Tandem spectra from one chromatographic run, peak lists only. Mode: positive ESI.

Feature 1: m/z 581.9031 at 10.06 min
102.070 17
133.085 100
144.075 67
166.088 26
177.112 62
188.102 16
199.132 51
210.113 15
221.136 25
283.263 69
284.264 29
287.153 13
289.160 20
311.292 80
312.291 14
377.215 42
419.227 12
421.238 13
443.292 16
463.258 13
471.331 14
569.316 20

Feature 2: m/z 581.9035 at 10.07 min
117.091 9
124.081 11
131.071 14
133.086 68
144.077 19
166.088 23
177.111 41
188.099 18
199.130 40
210.110 11
221.136 11
239.151 14
283.262 100
284.264 15
311.291 22
312.298 12
333.186 30
368.349 14
371.225 13
377.210 20
399.264 13
419.223 15
421.233 18
463.247 13
465.266 12
471.326 12
507.275 10
569.313 10

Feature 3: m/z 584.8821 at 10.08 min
133.085 10
144.076 9
166.091 6
177.111 11
178.115 8
199.132 14
283.262 21
284.264 7
311.293 21
333.193 6
377.215 10
584.882 100

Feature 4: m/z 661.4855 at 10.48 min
659.468 5
661.484 100

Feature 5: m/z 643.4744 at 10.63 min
133.087 1
643.474 100

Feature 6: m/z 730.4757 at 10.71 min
133.085 5
144.074 4
166.088 5
177.113 4
188.100 5
221.136 2
309.198 2
331.169 3
333.185 2
377.213 4
419.234 2
421.235 3
455.330 2
730.475 100

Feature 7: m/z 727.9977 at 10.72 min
102.069 21
133.085 100
134.091 19
144.076 67
161.121 28
166.089 73
177.112 80
188.102 83
199.128 21
210.113 39
221.133 33
232.124 19
243.121 19
254.143 43
265.163 20
331.166 22
333.182 46
336.250 27
358.264 42
377.211 49
421.236 28
455.335 22
463.253 22
701.397 22
727.994 26

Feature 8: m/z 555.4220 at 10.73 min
553.372 3
553.880 2
555.420 100

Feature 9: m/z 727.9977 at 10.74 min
102.070 25
133.086 69
144.077 72
166.090 100
177.112 94
188.105 35
199.115 41
221.136 33
232.123 26
265.165 34
276.153 25
333.186 30
377.215 28
421.238 22
422.246 23
485.347 28
557.401 23

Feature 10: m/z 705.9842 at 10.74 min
97.100 11
102.067 12
117.092 14
133.085 100
144.077 68
155.096 15
166.089 39
177.111 91
188.101 18
199.093 16
199.125 11
210.116 20
221.138 33
232.126 13
243.119 14
254.142 16
265.163 12
333.188 26
334.190 14
336.252 12
377.212 29
378.208 13
385.359 14
399.271 11
421.241 15
513.373 11
657.348 15

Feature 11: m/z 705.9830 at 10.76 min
102.068 16
117.092 21
124.077 23
131.070 14
133.084 100
144.076 81
161.119 14
166.088 56
168.106 13
175.094 10
177.111 70
188.100 30
199.095 14
210.114 19
221.141 17
232.126 14
254.137 15
265.159 14
333.186 25
377.216 20
419.224 12
421.238 14
457.323 10
465.275 12
499.359 10
530.372 11
657.366 15
701.387 10

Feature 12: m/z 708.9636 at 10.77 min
117.093 3
133.086 3
144.077 9
166.089 8
177.111 6
188.103 4
210.110 6
221.135 3
232.127 3
289.159 3
333.182 5
377.214 5
421.240 4
443.298 3
457.299 3
613.344 3
708.963 100

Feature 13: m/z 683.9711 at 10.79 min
133.087 89
134.088 17
144.076 100
166.089 63
175.094 14
177.111 81
178.115 19
188.102 42
199.094 17
210.117 29
221.140 31
265.161 19
309.190 15
333.185 38
334.189 14
375.203 18
377.214 34
419.213 20
421.241 20
463.247 17
469.348 14
483.365 14
499.358 13
557.395 17
639.349 16

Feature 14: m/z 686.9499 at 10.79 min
117.091 3
133.085 4
144.077 5
165.054 2
166.090 4
177.111 5
188.103 4
210.113 3
221.137 1
333.186 2
375.202 2
377.212 4
413.287 2
421.239 2
455.328 1
485.353 2
657.362 2
684.454 1
684.959 1
686.950 100

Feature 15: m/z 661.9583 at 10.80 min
97.101 8
131.070 9
133.085 100
144.076 51
155.097 18
166.088 35
177.111 63
188.102 29
210.116 11
221.135 19
232.122 9
289.163 9
331.172 9
333.188 23
341.339 8
377.214 28
378.223 10
391.202 9
419.222 10
421.238 24
429.288 8
443.298 11
463.250 9
529.373 12
543.378 11
657.367 11
659.466 13

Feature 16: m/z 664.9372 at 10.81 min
133.086 9
134.088 2
135.094 1
144.075 11
166.088 6
177.111 8
188.102 4
210.111 2
221.138 3
232.126 3
287.153 2
289.161 2
333.181 4
358.266 2
375.191 2
377.215 5
419.222 2
421.235 2
465.267 2
471.328 2
515.363 2
657.357 4
664.937 100

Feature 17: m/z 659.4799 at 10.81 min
89.062 9
102.067 10
124.080 15
133.086 100
144.075 68
166.090 37
177.111 63
178.117 11
188.102 34
199.124 12
210.117 17
221.136 42
227.129 11
232.129 14
265.166 9
289.165 15
331.173 11
333.186 22
377.211 40
378.215 10
419.226 12
421.239 18
441.321 11
443.297 10
455.327 9
463.251 14
657.368 10
659.470 25

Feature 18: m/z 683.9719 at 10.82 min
133.086 100
144.075 77
166.088 52
177.111 67
221.141 29
331.170 23
375.200 23
377.210 23
421.242 26
465.260 23

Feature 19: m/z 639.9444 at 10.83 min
124.080 10
133.085 100
134.088 16
144.077 52
146.093 9
166.089 52
177.112 78
178.115 19
188.101 24
221.138 26
232.128 12
265.160 17
289.164 13
333.187 29
375.196 11
377.211 32
419.221 17
421.239 29
422.236 11
463.241 10
465.264 10
471.325 15
472.324 11
525.281 10
613.331 10

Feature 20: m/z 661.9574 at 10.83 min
124.081 15
133.085 66
134.086 31
144.076 54
166.089 45
175.095 14
177.111 100
178.117 15
188.101 52
210.114 26
221.139 20
232.123 15
265.165 14
333.184 34
377.207 35
378.221 18
419.219 16
421.245 25
499.356 19
501.332 17
513.377 13
613.328 14
614.328 17
657.357 21
659.467 58

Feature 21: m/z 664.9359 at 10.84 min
133.086 10
144.077 15
166.089 7
177.110 9
188.099 4
333.186 6
377.210 7
421.238 7
557.414 4
664.937 100

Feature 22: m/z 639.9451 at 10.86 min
122.061 16
133.085 100
144.076 56
161.116 15
166.090 45
177.111 94
188.102 44
199.124 14
210.114 13
221.136 15
232.125 16
265.159 14
287.143 12
289.161 15
309.185 14
331.174 11
333.187 36
377.211 51
419.232 20
421.239 30
470.358 12
513.377 17
613.330 18

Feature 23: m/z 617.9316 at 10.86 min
131.071 13
133.085 92
134.089 16
144.076 76
155.098 20
161.117 16
166.088 40
177.112 89
188.101 33
199.094 21
210.116 34
221.138 58
265.167 17
333.185 30
377.212 42
419.219 19
421.243 19
422.236 17
457.309 19
471.321 15
507.279 16
557.430 13
568.320 14
601.468 13
613.340 32
615.439 100

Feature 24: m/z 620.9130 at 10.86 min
133.085 7
144.074 7
166.089 7
177.112 6
188.103 2
210.117 2
309.189 2
331.172 2
333.185 3
334.188 2
377.214 3
421.244 3
427.307 2
435.211 2
457.314 2
465.265 2
507.286 2
527.391 2
529.375 2
613.336 2
620.910 100

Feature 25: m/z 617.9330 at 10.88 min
102.067 14
124.081 17
131.068 14
133.086 100
134.090 14
144.076 62
155.098 10
166.089 36
175.097 11
177.111 77
178.114 14
188.103 28
221.137 30
232.129 12
265.163 11
289.156 12
333.186 34
377.212 34
421.239 18
469.355 10
513.379 11
595.324 9
613.336 20
615.439 25

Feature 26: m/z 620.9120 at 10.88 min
133.084 8
134.088 2
135.099 1
144.076 4
166.089 5
177.111 5
188.102 4
210.120 2
221.136 1
333.186 3
377.210 5
378.218 2
419.223 2
421.235 4
499.352 2
507.277 1
523.268 2
529.368 1
558.407 1
569.308 3
613.337 4
614.348 2
620.911 100

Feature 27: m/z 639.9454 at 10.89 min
133.086 100
144.077 67
166.091 50
177.113 55
188.104 40
377.210 45
419.221 42

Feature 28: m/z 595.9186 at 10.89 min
133.086 100
134.087 22
144.076 95
146.093 14
155.099 20
166.090 21
168.103 14
177.112 99
183.211 17
188.103 34
210.115 32
221.136 44
232.131 30
265.163 26
333.190 23
334.192 13
377.211 52
421.240 30
422.248 14
427.303 15
441.316 14
457.308 16
501.329 14
525.287 16
570.308 19

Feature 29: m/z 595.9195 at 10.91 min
89.063 12
124.081 11
133.085 100
134.089 16
144.078 48
146.094 16
166.089 33
177.112 69
188.102 21
221.138 27
265.165 12
333.189 32
377.215 22
391.188 12
421.241 15
422.247 11
441.319 11
455.331 11
479.252 12
485.350 15
507.266 11
525.289 12
569.311 18

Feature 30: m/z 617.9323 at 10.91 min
117.091 20
133.085 96
144.076 64
166.087 46
177.109 100
210.115 27
221.138 19
289.164 30
333.184 38
377.210 27
421.239 34
613.341 21

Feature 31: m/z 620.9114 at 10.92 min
133.086 10
144.075 12
177.112 7
333.185 8
377.208 12
421.237 8
620.908 100

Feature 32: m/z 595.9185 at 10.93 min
102.067 19
124.080 16
133.087 74
144.075 75
166.088 37
177.110 100
188.102 41
197.226 18
221.138 35
331.175 16
333.184 40
377.213 59
419.214 16
421.239 26
499.354 21
543.382 19

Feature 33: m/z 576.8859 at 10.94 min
133.085 9
144.076 9
166.089 8
167.089 3
177.113 6
188.103 6
221.137 4
377.216 3
421.242 3
527.376 3
569.310 5
576.884 100

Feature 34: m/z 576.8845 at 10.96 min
133.085 10
144.077 11
166.090 6
177.109 15
221.137 7
457.311 5
463.251 5
465.268 6
485.332 4
569.311 5
576.883 100

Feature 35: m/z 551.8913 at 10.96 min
117.092 24
124.079 23
133.084 100
144.075 92
155.102 24
166.086 46
177.111 84
188.104 27
210.112 22
221.135 20
289.160 17
333.191 29
375.192 19
377.213 53
391.198 29
421.242 25
441.302 22
463.255 17
525.283 38

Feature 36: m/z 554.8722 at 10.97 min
133.085 13
144.078 10
165.054 7
166.090 14
177.112 12
188.101 10
199.168 5
221.136 6
283.264 14
481.258 5
525.289 6
554.870 100

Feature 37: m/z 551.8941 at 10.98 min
124.083 15
133.086 100
134.087 16
144.077 64
166.090 18
177.111 58
178.116 15
188.100 22
221.137 33
265.162 14
333.190 24
377.210 24
419.224 14
421.235 18
481.265 19
525.284 35

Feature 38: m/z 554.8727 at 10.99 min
133.087 8
144.074 16
165.055 13
166.090 7
177.110 11
199.167 9
283.265 14
377.207 6
378.212 5
379.224 4
554.871 100

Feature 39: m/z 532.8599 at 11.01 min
133.086 4
144.078 10
166.087 4
177.111 9
178.114 3
290.159 4
333.189 6
377.215 8
421.236 4
485.355 3
525.288 5
526.294 4
532.857 100

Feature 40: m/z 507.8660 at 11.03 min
133.087 66
144.078 100
166.089 57
177.112 60
221.137 28
333.185 43
377.208 43
421.238 32
443.300 35
481.264 28

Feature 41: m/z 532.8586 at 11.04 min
133.085 21
144.076 13
177.113 15
525.275 10
532.856 100

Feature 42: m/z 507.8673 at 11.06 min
133.086 83
144.079 83
166.088 35
177.114 100
333.189 34
377.214 46
385.263 34
421.239 37
481.261 38

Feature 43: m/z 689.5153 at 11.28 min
687.475 2
689.516 100

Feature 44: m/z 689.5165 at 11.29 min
689.516 100

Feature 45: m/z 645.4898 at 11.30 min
643.473 1
645.490 100

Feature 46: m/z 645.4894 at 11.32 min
133.082 1
645.490 100

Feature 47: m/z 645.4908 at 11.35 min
643.480 7
645.493 100

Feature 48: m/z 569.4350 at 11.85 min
171.137 5
383.327 4
569.436 100

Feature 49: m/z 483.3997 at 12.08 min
481.383 49
483.398 100

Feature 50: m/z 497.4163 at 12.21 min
354.336 6
495.399 7
495.571 5
497.416 100

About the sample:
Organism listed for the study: Homo sapiens
Mass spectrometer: maXis
Health: no asthma
Material: child mattress dust
Title: Mattress Dust
